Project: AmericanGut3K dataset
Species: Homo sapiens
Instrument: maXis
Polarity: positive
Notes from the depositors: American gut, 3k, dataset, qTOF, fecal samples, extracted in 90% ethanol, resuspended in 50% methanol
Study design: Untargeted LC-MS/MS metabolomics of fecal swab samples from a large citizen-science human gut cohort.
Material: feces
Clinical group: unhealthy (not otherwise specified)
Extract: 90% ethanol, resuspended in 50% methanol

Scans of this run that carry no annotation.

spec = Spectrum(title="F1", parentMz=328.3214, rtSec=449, productMz=np.array([86.065, 121.105, 124.114, 169.093, 186.222, 266.248, 286.318, 310.303, 311.316, 312.298, 326.378, 328.318]), I=np.array([5, 5, 4, 5, 12, 5, 5, 9, 5, 4, 100, 61]))

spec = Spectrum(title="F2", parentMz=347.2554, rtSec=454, productMz=np.array([97.101, 149.135, 185.103, 189.055, 193.091, 233.223, 255.197, 305.292, 329.254, 338.710, 342.743, 345.284, 345.355, 347.258]), I=np.array([3, 7, 4, 4, 4, 5, 4, 4, 6, 10, 3, 3, 4, 100]))

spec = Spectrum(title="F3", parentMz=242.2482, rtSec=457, productMz=np.array([85.106, 99.115, 119.085, 183.148, 225.037, 242.249]), I=np.array([4, 3, 3, 3, 3, 100]))

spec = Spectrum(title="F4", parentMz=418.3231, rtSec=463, productMz=np.array([109.101, 125.129, 132.101, 136.051, 137.059, 138.067, 153.026, 162.067, 163.074, 177.091, 178.092, 191.108, 254.206, 400.334, 401.336, 402.346, 405.368, 416.326]), I=np.array([5, 7, 4, 9, 100, 14, 6, 7, 11, 62, 8, 29, 4, 7, 10, 6, 7, 7]))

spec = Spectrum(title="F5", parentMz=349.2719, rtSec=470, productMz=np.array([123.079, 136.083, 137.095, 147.113, 158.073, 177.133, 179.146, 190.901, 206.043, 265.281, 272.234, 293.214, 347.253, 349.276]), I=np.array([5, 6, 5, 6, 4, 8, 21, 6, 6, 6, 4, 11, 7, 100]))

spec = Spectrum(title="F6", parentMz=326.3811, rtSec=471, productMz=np.array([85.098, 93.073, 112.118, 121.101, 137.100, 141.130, 179.184, 186.224, 253.233, 266.250, 281.252, 284.296, 286.306, 299.256, 324.337, 326.379]), I=np.array([4, 4, 3, 2, 3, 5, 2, 14, 2, 2, 8, 3, 6, 14, 2, 100]))

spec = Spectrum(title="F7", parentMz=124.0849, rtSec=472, productMz=np.array([84.061, 124.087]), I=np.array([3, 100]))

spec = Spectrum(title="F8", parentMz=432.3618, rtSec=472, productMz=np.array([98.984, 150.068, 151.075, 152.081, 191.108, 413.343, 414.349, 415.356, 432.362]), I=np.array([9, 8, 28, 8, 8, 4, 100, 32, 8]))

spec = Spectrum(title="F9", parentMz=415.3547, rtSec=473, productMz=np.array([123.080, 141.162, 151.076, 152.077, 165.090, 171.140, 177.093, 181.155, 191.107, 199.168, 205.124]), I=np.array([5, 5, 100, 11, 4, 5, 6, 6, 24, 12, 7]))

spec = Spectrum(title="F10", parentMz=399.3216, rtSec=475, productMz=np.array([109.091, 133.051, 135.082, 143.105, 145.068, 149.093, 161.095, 162.097, 215.136, 227.145, 263.164, 279.235, 308.327, 321.314, 381.326, 391.694, 397.290, 399.322]), I=np.array([7, 6, 10, 8, 8, 6, 7, 9, 6, 6, 6, 8, 6, 6, 26, 8, 22, 100]))

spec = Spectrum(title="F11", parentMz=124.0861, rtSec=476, productMz=np.array([83.059, 124.087]), I=np.array([1, 100]))

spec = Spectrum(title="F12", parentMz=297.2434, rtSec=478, productMz=np.array([83.089, 105.072, 147.113, 151.149, 152.115, 157.100, 167.141, 181.192, 186.015, 199.092, 236.082, 256.264, 256.992, 257.267, 258.257, 260.208, 279.227, 297.245]), I=np.array([11, 9, 10, 7, 8, 8, 9, 8, 7, 9, 7, 100, 8, 12, 11, 8, 28, 9]))

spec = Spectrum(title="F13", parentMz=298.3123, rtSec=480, productMz=np.array([83.083, 96.090, 147.119, 181.165, 210.126, 214.216, 239.183, 254.290, 256.263, 279.162, 296.273, 298.313]), I=np.array([4, 4, 6, 4, 2, 4, 3, 4, 35, 2, 3, 100]))

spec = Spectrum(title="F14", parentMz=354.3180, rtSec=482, productMz=np.array([77.005, 79.022, 83.087, 113.073, 117.036, 124.995, 133.101, 184.077, 213.125, 264.266, 295.273, 313.290, 314.295, 331.300, 332.311, 343.288, 349.287, 354.318]), I=np.array([15, 9, 8, 12, 7, 8, 8, 33, 7, 8, 11, 32, 14, 100, 13, 7, 7, 35]))

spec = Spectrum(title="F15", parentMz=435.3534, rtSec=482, productMz=np.array([98.984, 116.998, 133.061, 151.071, 166.050, 166.082, 167.052, 179.068, 182.169, 214.989, 217.069, 266.264, 267.170, 278.208, 288.172, 369.146, 409.374, 433.305]), I=np.array([100, 26, 7, 20, 30, 7, 11, 10, 12, 7, 9, 10, 11, 8, 7, 8, 7, 14]))

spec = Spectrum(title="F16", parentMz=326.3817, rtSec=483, productMz=np.array([86.058, 97.099, 100.076, 109.098, 122.098, 133.083, 151.150, 184.207, 186.219, 247.248, 282.294, 284.296, 286.307, 303.882, 309.239, 310.309, 324.323, 326.378]), I=np.array([2, 2, 3, 2, 2, 2, 2, 5, 10, 3, 2, 2, 3, 2, 2, 2, 10, 100]))

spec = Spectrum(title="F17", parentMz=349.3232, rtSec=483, productMz=np.array([136.047, 139.037, 139.085, 165.132, 189.160, 264.268, 266.193, 330.290, 347.131, 349.322]), I=np.array([4, 5, 5, 5, 4, 5, 5, 4, 5, 100]))

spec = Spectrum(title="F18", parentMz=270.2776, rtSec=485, productMz=np.array([83.087, 84.090, 136.063, 155.190, 186.092, 212.242, 214.060, 215.125, 244.148, 251.242, 252.276, 254.058, 255.153, 268.262, 270.280]), I=np.array([5, 3, 5, 6, 4, 3, 4, 5, 3, 3, 5, 4, 5, 5, 100]))

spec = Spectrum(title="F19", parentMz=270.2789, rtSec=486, productMz=np.array([83.086, 177.156, 211.088, 270.276]), I=np.array([8, 3, 4, 100]))

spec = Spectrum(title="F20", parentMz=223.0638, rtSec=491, productMz=np.array([91.053, 107.088, 121.083, 155.979, 156.979, 182.963, 188.989, 191.002, 196.985, 200.965, 207.036, 209.016, 210.008, 223.066]), I=np.array([16, 13, 11, 19, 10, 19, 12, 26, 10, 8, 15, 33, 20, 100]))

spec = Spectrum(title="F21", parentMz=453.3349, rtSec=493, productMz=np.array([85.065, 93.064, 143.937, 147.118, 155.077, 166.090, 187.037, 188.039, 198.135, 256.161, 321.295, 342.315, 354.334, 389.232, 434.458, 451.197, 451.355, 453.337]), I=np.array([9, 8, 11, 7, 8, 7, 67, 9, 7, 9, 11, 10, 8, 13, 7, 9, 8, 100]))

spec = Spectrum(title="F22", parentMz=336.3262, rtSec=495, productMz=np.array([85.063, 98.103, 99.059, 122.059, 126.092, 128.031, 133.084, 139.109, 154.121, 168.127, 187.878, 268.311, 288.681, 295.174, 311.352, 317.297, 334.238, 336.325]), I=np.array([2, 1, 2, 2, 2, 2, 2, 2, 2, 2, 2, 3, 2, 2, 2, 3, 2, 100]))

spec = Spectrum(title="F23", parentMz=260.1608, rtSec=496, productMz=np.array([105.031, 126.068, 129.052, 147.066, 175.063, 185.058, 189.072, 200.107, 201.171, 214.120, 216.098, 229.116, 258.276, 260.164]), I=np.array([1, 2, 2, 6, 16, 2, 3, 2, 3, 1, 1, 2, 2, 100]))

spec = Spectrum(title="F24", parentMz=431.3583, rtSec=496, productMz=np.array([83.085, 98.983, 109.100, 125.054, 151.076, 152.079, 161.098, 165.091, 167.071, 181.085, 205.106, 207.102, 221.115, 413.332, 414.300, 414.813, 429.308, 431.354]), I=np.array([7, 10, 10, 7, 13, 9, 9, 62, 51, 14, 7, 17, 8, 7, 8, 8, 11, 100]))

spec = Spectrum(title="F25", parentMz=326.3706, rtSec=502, productMz=np.array([85.028, 97.102, 111.113, 137.129, 155.080, 159.119, 186.220, 187.228, 191.180, 196.243, 261.906, 282.294, 286.305, 309.232, 310.306, 323.162, 324.321]), I=np.array([16, 14, 12, 14, 10, 10, 100, 27, 16, 16, 13, 33, 14, 13, 16, 21, 21]))

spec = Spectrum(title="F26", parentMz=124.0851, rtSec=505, productMz=np.array([83.058, 124.086]), I=np.array([1, 100]))

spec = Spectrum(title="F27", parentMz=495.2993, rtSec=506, productMz=np.array([83.086, 98.982, 111.117, 121.098, 133.086, 181.164, 187.052, 207.127, 222.235, 242.281, 254.124, 267.158, 449.350, 453.335, 474.396, 492.552, 493.352, 495.302]), I=np.array([14, 8, 14, 10, 8, 12, 9, 11, 12, 10, 9, 12, 9, 27, 9, 27, 22, 100]))

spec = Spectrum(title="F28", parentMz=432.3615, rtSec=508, productMz=np.array([98.985, 109.101, 110.103, 137.062, 151.076, 163.113, 164.084, 165.055, 167.072, 176.088, 189.095, 190.093, 191.108, 193.086, 207.102, 221.115, 414.348, 432.360]), I=np.array([63, 13, 7, 11, 22, 11, 15, 10, 24, 8, 16, 11, 100, 12, 17, 10, 10, 84]))

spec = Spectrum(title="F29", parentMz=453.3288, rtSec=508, productMz=np.array([81.069, 100.118, 187.034, 197.135, 205.044, 219.215, 265.272, 281.294, 395.391, 412.093, 413.935, 435.430, 451.384]), I=np.array([19, 18, 100, 17, 14, 18, 14, 14, 15, 10, 12, 10, 39]))

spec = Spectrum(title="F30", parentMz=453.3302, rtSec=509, productMz=np.array([89.058, 97.104, 121.097, 184.094, 187.037, 188.047, 189.041, 210.187, 229.190, 251.139, 284.825, 319.310, 391.384, 404.324, 435.356, 437.415, 438.291, 453.330]), I=np.array([16, 8, 6, 10, 47, 18, 7, 6, 6, 6, 9, 6, 7, 7, 6, 7, 7, 100]))

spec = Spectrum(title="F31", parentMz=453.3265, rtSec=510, productMz=np.array([81.028, 176.139, 177.164, 187.035, 188.037, 197.129, 264.269, 288.200, 309.280, 339.309, 399.395, 435.362, 438.395, 438.441, 451.246, 451.278, 451.353, 453.332]), I=np.array([8, 8, 11, 27, 6, 6, 6, 6, 8, 11, 6, 6, 6, 5, 11, 6, 10, 100]))

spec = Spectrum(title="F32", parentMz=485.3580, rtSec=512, productMz=np.array([119.103, 150.093, 175.129, 190.084, 205.105, 219.133, 286.266, 300.069, 302.231, 321.128, 420.373, 424.785, 445.263, 482.281, 482.399, 482.468, 482.564, 485.360]), I=np.array([11, 7, 7, 6, 10, 7, 6, 6, 6, 12, 10, 9, 6, 7, 26, 11, 7, 100]))

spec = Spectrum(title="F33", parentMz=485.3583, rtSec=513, productMz=np.array([87.045, 117.092, 165.139, 185.136, 194.118, 319.023, 323.335, 333.993, 453.275, 453.350, 466.438, 482.395, 483.321, 483.394, 485.360]), I=np.array([4, 7, 6, 4, 4, 4, 6, 4, 4, 3, 5, 7, 3, 8, 100]))

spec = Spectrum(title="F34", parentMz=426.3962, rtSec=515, productMz=np.array([81.035, 81.067, 86.095, 97.099, 132.102, 133.103, 152.110, 165.093, 169.116, 175.136, 199.165, 353.028, 373.316, 409.353, 411.355, 424.378, 424.517, 426.401]), I=np.array([10, 11, 33, 8, 100, 10, 10, 11, 9, 8, 9, 10, 9, 18, 22, 9, 8, 24]))

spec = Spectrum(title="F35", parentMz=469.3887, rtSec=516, productMz=np.array([125.133, 133.105, 149.135, 200.203, 208.066, 239.268, 241.159, 243.277, 251.260, 282.285, 301.093, 421.390, 450.436, 465.539, 466.493, 466.535, 467.535, 469.385]), I=np.array([8, 8, 6, 6, 8, 6, 11, 6, 6, 8, 6, 8, 17, 7, 22, 100, 89, 55]))

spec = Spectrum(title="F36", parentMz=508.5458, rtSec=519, productMz=np.array([81.072, 98.986, 109.099, 149.136, 208.989, 221.197, 240.272, 242.284, 256.266, 257.261, 284.293, 291.281, 305.381, 489.408, 505.522, 506.529, 506.572, 508.548]), I=np.array([2, 2, 2, 1, 2, 2, 2, 2, 4, 1, 4, 2, 2, 2, 2, 2, 2, 100]))

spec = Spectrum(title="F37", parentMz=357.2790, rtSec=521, productMz=np.array([81.071, 93.069, 94.074, 109.101, 148.120, 161.132, 198.183, 203.181, 221.157, 226.171, 243.213, 247.172, 261.188, 275.196, 300.293, 355.250, 355.282, 357.276]), I=np.array([8, 7, 6, 7, 10, 8, 6, 6, 6, 6, 6, 7, 6, 8, 6, 11, 8, 100]))

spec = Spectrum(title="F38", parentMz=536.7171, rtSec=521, productMz=np.array([81.031, 96.088, 115.078, 117.089, 175.132, 186.125, 233.178, 244.152, 281.291, 282.280, 293.219, 299.306, 310.322, 389.246, 517.829, 520.483, 533.327, 533.543]), I=np.array([16, 10, 12, 29, 34, 35, 12, 15, 19, 100, 18, 13, 12, 11, 12, 15, 13, 11]))

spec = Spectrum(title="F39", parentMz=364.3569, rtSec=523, productMz=np.array([83.085, 85.102, 107.906, 112.072, 141.101, 151.097, 165.160, 182.154, 183.115, 195.123, 229.000, 243.210, 309.323, 345.169, 362.262, 364.360]), I=np.array([10, 10, 8, 11, 7, 7, 8, 9, 9, 7, 8, 7, 8, 6, 7, 100]))

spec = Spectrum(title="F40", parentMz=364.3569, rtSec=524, productMz=np.array([81.069, 95.083, 105.069, 112.080, 133.087, 151.147, 153.058, 182.157, 183.185, 198.223, 199.172, 208.222, 219.868, 251.244, 296.327, 322.262, 345.330, 364.357]), I=np.array([4, 10, 10, 4, 7, 4, 4, 7, 8, 4, 6, 6, 4, 5, 4, 4, 5, 100]))

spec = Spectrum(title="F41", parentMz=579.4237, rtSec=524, productMz=np.array([121.098, 134.096, 153.141, 180.160, 233.173, 264.203, 279.242, 293.214, 339.324, 352.257, 381.269, 394.318, 559.432, 559.474, 576.431, 577.383, 577.425, 579.428]), I=np.array([10, 9, 9, 10, 14, 10, 15, 11, 13, 16, 14, 10, 10, 15, 10, 10, 14, 100]))

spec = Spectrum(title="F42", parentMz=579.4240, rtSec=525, productMz=np.array([89.063, 95.085, 97.100, 115.073, 131.070, 147.101, 165.092, 213.197, 327.283, 381.258, 391.281, 559.470, 560.491, 561.498, 562.508, 576.476, 577.460, 579.421]), I=np.array([6, 9, 6, 7, 8, 7, 13, 5, 6, 8, 6, 14, 7, 7, 6, 7, 9, 100]))

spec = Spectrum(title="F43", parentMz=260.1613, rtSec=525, productMz=np.array([146.083, 174.054, 175.064, 176.069, 177.147, 188.049, 188.071, 189.080, 202.086, 258.150, 260.164]), I=np.array([2, 2, 16, 6, 1, 2, 3, 2, 2, 1, 100]))

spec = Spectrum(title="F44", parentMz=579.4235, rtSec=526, productMz=np.array([133.102, 145.100, 165.092, 185.129, 264.271, 266.135, 334.242, 347.216, 409.294, 444.315, 518.474, 541.460, 559.485, 560.507, 576.475, 577.486, 577.607, 579.424]), I=np.array([23, 15, 24, 11, 13, 11, 17, 12, 17, 11, 11, 11, 20, 13, 11, 13, 12, 100]))

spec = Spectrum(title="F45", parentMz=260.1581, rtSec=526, productMz=np.array([85.102, 146.058, 170.057, 175.066, 176.066, 188.075, 189.073, 197.131, 200.116, 201.076, 258.275]), I=np.array([19, 20, 11, 100, 31, 35, 12, 9, 19, 10, 14]))

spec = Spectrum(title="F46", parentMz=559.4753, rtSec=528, productMz=np.array([87.043, 117.087, 121.099, 133.100, 149.135, 161.135, 165.092, 175.130, 205.196, 247.242, 253.194, 277.217, 278.216, 279.223, 311.293, 392.228, 557.451, 559.467]), I=np.array([11, 7, 10, 6, 7, 11, 7, 13, 8, 7, 6, 100, 7, 7, 6, 7, 6, 16]))

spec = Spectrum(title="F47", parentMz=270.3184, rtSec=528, productMz=np.array([85.101, 128.970, 168.089, 173.086, 200.073, 229.955, 254.246, 270.315]), I=np.array([11, 3, 6, 3, 4, 5, 5, 100]))

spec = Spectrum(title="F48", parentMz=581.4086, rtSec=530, productMz=np.array([87.083, 117.087, 123.118, 152.089, 152.109, 153.035, 165.091, 166.095, 264.266, 375.316, 532.466, 558.003, 561.490, 564.533, 565.542, 578.518, 579.423, 579.538]), I=np.array([7, 5, 6, 7, 7, 6, 100, 8, 14, 6, 5, 7, 6, 6, 12, 6, 9, 6]))

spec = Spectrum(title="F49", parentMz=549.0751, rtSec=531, productMz=np.array([87.042, 99.081, 107.087, 115.074, 117.092, 146.114, 166.130, 173.131, 175.133, 195.143, 233.174, 236.142, 280.257, 291.213, 408.295, 546.540, 547.381, 547.546]), I=np.array([15, 18, 11, 14, 100, 21, 12, 11, 58, 13, 29, 12, 16, 12, 16, 16, 23, 18]))

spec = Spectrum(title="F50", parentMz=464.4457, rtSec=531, productMz=np.array([82.073, 98.983, 136.120, 165.089, 167.067, 223.060, 225.041, 236.246, 264.194, 264.269, 265.273, 282.277, 283.275, 386.336, 418.317, 445.392, 462.406, 464.443]), I=np.array([11, 39, 11, 9, 8, 8, 21, 11, 8, 100, 8, 22, 13, 8, 13, 11, 12, 60]))

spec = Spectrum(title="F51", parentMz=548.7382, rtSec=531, productMz=np.array([101.097, 108.085, 116.076, 117.090, 165.090, 166.093, 175.133, 204.155, 233.172, 241.950, 262.255, 291.217, 509.562, 527.522, 545.354, 545.409, 545.886, 546.433]), I=np.array([10, 11, 21, 100, 34, 15, 90, 14, 38, 12, 12, 16, 13, 11, 13, 19, 28, 18]))

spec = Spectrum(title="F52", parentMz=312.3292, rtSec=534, productMz=np.array([112.089, 112.122, 181.053, 190.084, 235.176, 255.162, 270.285, 277.210, 295.311, 312.326]), I=np.array([4, 5, 5, 9, 6, 4, 8, 4, 4, 100]))

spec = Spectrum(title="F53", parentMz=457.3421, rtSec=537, productMz=np.array([109.099, 156.109, 159.089, 189.085, 200.200, 205.047, 220.105, 245.139, 289.150, 292.162, 293.212, 327.798, 333.334, 454.323, 454.477, 455.237, 455.350, 457.346]), I=np.array([9, 13, 9, 7, 11, 9, 6, 10, 15, 6, 8, 7, 6, 16, 8, 11, 27, 100]))

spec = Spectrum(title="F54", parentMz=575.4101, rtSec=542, productMz=np.array([99.081, 115.074, 117.090, 165.093, 173.134, 175.132, 177.125, 186.122, 215.143, 233.174, 244.164, 259.851, 291.206, 557.468, 573.328, 573.493, 573.570, 575.418]), I=np.array([16, 16, 100, 12, 13, 40, 13, 61, 17, 22, 55, 11, 18, 11, 17, 15, 14, 30]))

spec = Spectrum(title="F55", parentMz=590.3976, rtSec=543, productMz=np.array([117.089, 135.118, 157.101, 158.108, 165.087, 176.136, 186.126, 188.084, 248.182, 304.234, 310.305, 313.203, 334.239, 535.392, 587.413, 587.496, 588.504, 590.399]), I=np.array([16, 8, 6, 8, 20, 8, 8, 8, 9, 6, 9, 8, 9, 8, 8, 19, 14, 100]))

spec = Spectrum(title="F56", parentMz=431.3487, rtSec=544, productMz=np.array([98.984, 151.076, 161.057, 165.053, 165.090, 167.070, 167.123, 168.076, 177.091, 179.072, 179.106, 193.084, 217.123, 221.119, 235.132, 413.352, 429.270, 431.355]), I=np.array([82, 12, 5, 8, 19, 48, 5, 4, 4, 4, 4, 7, 5, 6, 5, 4, 5, 100]))

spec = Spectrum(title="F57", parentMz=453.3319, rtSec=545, productMz=np.array([98.984, 109.100, 158.124, 186.049, 187.037, 188.041, 300.271, 351.281, 453.333]), I=np.array([9, 3, 3, 5, 77, 7, 4, 3, 100]))

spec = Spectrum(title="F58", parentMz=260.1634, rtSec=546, productMz=np.array([90.975, 148.067, 156.939, 159.064, 170.067, 172.075, 175.062, 176.064, 177.066, 182.852, 188.081, 201.086, 258.278, 260.165]), I=np.array([3, 2, 1, 1, 1, 2, 14, 2, 1, 2, 2, 2, 2, 100]))

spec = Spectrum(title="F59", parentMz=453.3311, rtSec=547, productMz=np.array([86.097, 98.985, 187.036, 188.037, 205.047, 451.316, 453.333]), I=np.array([3, 9, 46, 3, 3, 3, 100]))

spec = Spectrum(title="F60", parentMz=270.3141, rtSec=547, productMz=np.array([85.098, 94.071, 143.091, 149.142, 161.122, 226.103, 230.142, 231.126, 240.139, 252.231, 254.243, 270.314]), I=np.array([4, 5, 6, 7, 5, 4, 5, 3, 4, 4, 5, 100]))

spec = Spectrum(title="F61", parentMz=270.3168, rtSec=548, productMz=np.array([92.048, 113.137, 148.089, 149.128, 153.054, 185.073, 186.038, 224.094, 230.135, 231.149, 245.161, 270.318]), I=np.array([6, 7, 8, 4, 3, 7, 7, 4, 10, 5, 7, 100]))

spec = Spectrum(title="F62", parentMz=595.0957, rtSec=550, productMz=np.array([117.090, 165.090, 166.095, 175.136, 176.071, 186.123, 233.178, 244.164, 262.197, 291.221, 295.217, 310.313, 311.312, 338.346, 459.382, 591.411, 592.441, 593.426]), I=np.array([73, 100, 20, 35, 14, 32, 26, 17, 20, 34, 14, 36, 14, 20, 14, 14, 18, 20]))

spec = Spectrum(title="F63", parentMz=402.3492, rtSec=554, productMz=np.array([80.945, 95.050, 121.063, 123.045, 136.052, 137.060, 138.066, 163.075, 165.094, 177.089, 178.095, 195.186, 203.100, 387.321, 400.277, 400.313, 400.368, 402.349]), I=np.array([2, 3, 2, 3, 8, 34, 12, 5, 2, 11, 9, 2, 2, 3, 3, 5, 4, 100]))

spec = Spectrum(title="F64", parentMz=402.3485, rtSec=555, productMz=np.array([121.063, 124.053, 135.079, 136.052, 137.059, 138.066, 150.067, 159.080, 159.115, 177.091, 178.093, 184.206, 223.173, 315.051, 319.892, 374.302, 400.370, 402.350]), I=np.array([7, 3, 5, 12, 34, 15, 10, 5, 3, 29, 6, 3, 4, 4, 4, 3, 3, 100]))

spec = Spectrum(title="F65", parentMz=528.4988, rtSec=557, productMz=np.array([89.036, 89.058, 101.070, 102.073, 171.108, 177.108, 190.906, 192.182, 203.112, 226.248, 256.267, 272.261, 274.270, 510.486, 511.485, 525.504, 525.549, 528.502]), I=np.array([9, 8, 100, 12, 8, 9, 12, 8, 10, 8, 13, 10, 8, 75, 26, 9, 8, 79]))

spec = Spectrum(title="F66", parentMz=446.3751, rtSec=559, productMz=np.array([139.077, 149.129, 152.154, 164.089, 165.090, 189.074, 190.098, 199.111, 204.119, 208.083, 217.119, 277.211, 399.234, 428.364, 430.416, 443.332, 444.337, 446.381]), I=np.array([13, 17, 15, 13, 34, 15, 14, 15, 12, 14, 12, 14, 30, 100, 13, 18, 40, 67]))

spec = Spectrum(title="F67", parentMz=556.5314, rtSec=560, productMz=np.array([124.086, 165.090, 252.267, 253.276, 264.275, 270.283, 312.299, 520.502, 537.517, 538.525, 539.524, 540.512, 540.536, 553.445, 553.861, 554.429, 554.508, 556.526]), I=np.array([27, 20, 33, 18, 13, 20, 11, 22, 14, 45, 31, 10, 8, 16, 9, 9, 13, 100]))

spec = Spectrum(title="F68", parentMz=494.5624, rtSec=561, productMz=np.array([89.058, 98.983, 127.111, 135.117, 164.152, 187.037, 188.037, 203.129, 265.260, 267.170, 268.177, 270.313, 435.362, 453.340, 454.340, 491.532, 492.553, 494.565]), I=np.array([3, 22, 3, 3, 3, 6, 4, 3, 5, 5, 3, 3, 6, 15, 5, 3, 15, 100]))

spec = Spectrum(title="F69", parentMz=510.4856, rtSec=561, productMz=np.array([187.147, 236.232, 237.241, 252.268, 253.273, 254.260, 264.272, 265.273, 282.276, 284.297, 439.909, 492.475, 493.481, 504.802, 507.557, 508.486, 508.548, 508.871]), I=np.array([7, 22, 17, 13, 8, 10, 100, 42, 19, 9, 8, 67, 20, 7, 13, 8, 84, 8]))

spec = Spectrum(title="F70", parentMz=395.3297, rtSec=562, productMz=np.array([81.071, 86.110, 131.120, 171.138, 177.129, 179.056, 189.171, 226.948, 256.263, 284.286, 298.266, 311.136, 353.041, 376.282, 379.305, 381.333, 393.206, 395.332]), I=np.array([18, 14, 12, 7, 8, 8, 10, 11, 8, 9, 7, 7, 10, 8, 12, 7, 52, 100]))

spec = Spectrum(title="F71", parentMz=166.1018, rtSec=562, productMz=np.array([123.092, 124.088, 125.074, 148.086]), I=np.array([4, 100, 10, 4]))

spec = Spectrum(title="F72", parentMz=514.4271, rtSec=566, productMz=np.array([127.151, 236.241, 237.122, 242.246, 243.255, 252.268, 253.278, 264.267, 270.279, 288.287, 476.492, 494.443, 494.493, 495.498, 496.407, 512.510, 512.876, 514.422]), I=np.array([5, 7, 7, 11, 6, 20, 5, 7, 29, 8, 5, 7, 34, 17, 8, 33, 7, 100]))

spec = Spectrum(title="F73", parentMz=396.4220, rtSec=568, productMz=np.array([83.087, 97.064, 99.119, 121.099, 123.120, 135.116, 144.138, 161.053, 161.145, 175.065, 214.216, 242.290, 253.102, 304.125, 340.387, 380.238, 394.220, 396.421]), I=np.array([5, 6, 3, 3, 3, 3, 2, 4, 3, 3, 2, 5, 3, 3, 4, 3, 3, 100]))

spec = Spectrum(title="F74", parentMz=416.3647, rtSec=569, productMz=np.array([138.072, 149.917, 150.067, 151.074, 152.079, 176.085, 177.091, 191.106, 205.120, 373.313, 414.316, 414.380, 416.366]), I=np.array([4, 3, 17, 78, 7, 5, 8, 10, 3, 4, 4, 9, 100]))
